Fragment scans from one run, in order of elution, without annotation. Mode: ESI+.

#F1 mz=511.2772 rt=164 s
|MZ|I|
|-----|-----|
|511.2715|100|
|466.5314|43|
|463.4864|38|
|499.5686|38|
|323.1837|35|
|370.8224|35|
|406.0045|32|
|376.8983|30|
|366.8462|30|
|348.0950|29|

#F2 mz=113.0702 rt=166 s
|MZ|I|
|-----|-----|
|86.0625|100|
|113.0694|36|
|106.0647|31|
|96.0802|28|
|86.0809|27|

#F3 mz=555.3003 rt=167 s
|MZ|I|
|-----|-----|
|555.2950|100|
|407.2073|37|
|532.5186|31|
|402.8405|30|
|388.9000|27|
|487.8224|25|
|381.1729|25|
|87.0098|24|
|337.1138|24|
|368.8791|23|

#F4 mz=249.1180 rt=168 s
|MZ|I|
|-----|-----|
|249.1187|100|
|238.9653|22|
|181.1204|21|
|221.1139|21|
|161.0663|21|
|239.1437|21|
|208.0201|19|
|153.0486|16|
|120.9837|14|
|233.0715|13|

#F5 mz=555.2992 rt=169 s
|MZ|I|
|-----|-----|
|555.3015|100|
|355.1134|25|
|466.7417|25|
|356.1411|23|
|536.5191|23|
|462.9297|23|
|309.1344|20|
|507.4900|20|
|311.0747|19|
|220.1066|16|

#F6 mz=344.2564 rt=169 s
|MZ|I|
|-----|-----|
|185.1667|100|
|86.0969|65|
|213.1704|42|
|307.1480|38|
|214.1691|36|
|321.0170|32|
|211.0777|31|
|342.1648|31|
|296.9138|30|
|179.9314|28|

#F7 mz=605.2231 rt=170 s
|MZ|I|
|-----|-----|
|605.2184|100|
|107.9679|32|
|564.1570|32|
|294.0625|30|
|513.1152|30|
|520.4940|29|
|467.1846|26|
|265.1423|25|
|324.2608|25|
|517.5036|24|

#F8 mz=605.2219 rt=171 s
|MZ|I|
|-----|-----|
|605.2233|100|
|601.5521|37|
|335.9465|36|
|571.7789|36|
|429.1273|29|
|400.2582|29|
|399.2045|28|
|572.2307|24|
|410.8358|23|
|157.0507|22|

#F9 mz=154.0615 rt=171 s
|MZ|I|
|-----|-----|
|154.0613|100|
|137.0958|41|
|127.0319|36|
|151.0304|35|
|114.0867|18|
|113.9614|15|

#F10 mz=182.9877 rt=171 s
|MZ|I|
|-----|-----|
|141.9611|100|
|172.9708|53|
|182.9846|49|
|133.9723|45|
|127.8536|41|
|173.0697|41|
|162.0085|40|
|128.9534|37|
|119.9621|36|
|94.9180|35|

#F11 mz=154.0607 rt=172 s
|MZ|I|
|-----|-----|
|154.0614|100|
|112.9740|43|
|143.9178|19|
|125.0578|17|

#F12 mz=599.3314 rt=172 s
|MZ|I|
|-----|-----|
|599.3287|100|
|318.8786|36|
|429.4852|33|
|326.1470|33|
|363.0615|33|
|381.2038|31|
|413.1889|31|
|298.1897|27|
|90.9758|27|
|240.0302|26|

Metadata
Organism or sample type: Homo sapiens
MS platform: maXis
Method: C18 reverse phase, ESI positive, maXis
Extract: ethanol-water (1:1)
Material: hand skin swab
Clinical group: healthy
Data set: Trace detection of skin molecules on objects Volunteers 1-11 MS/MS Data
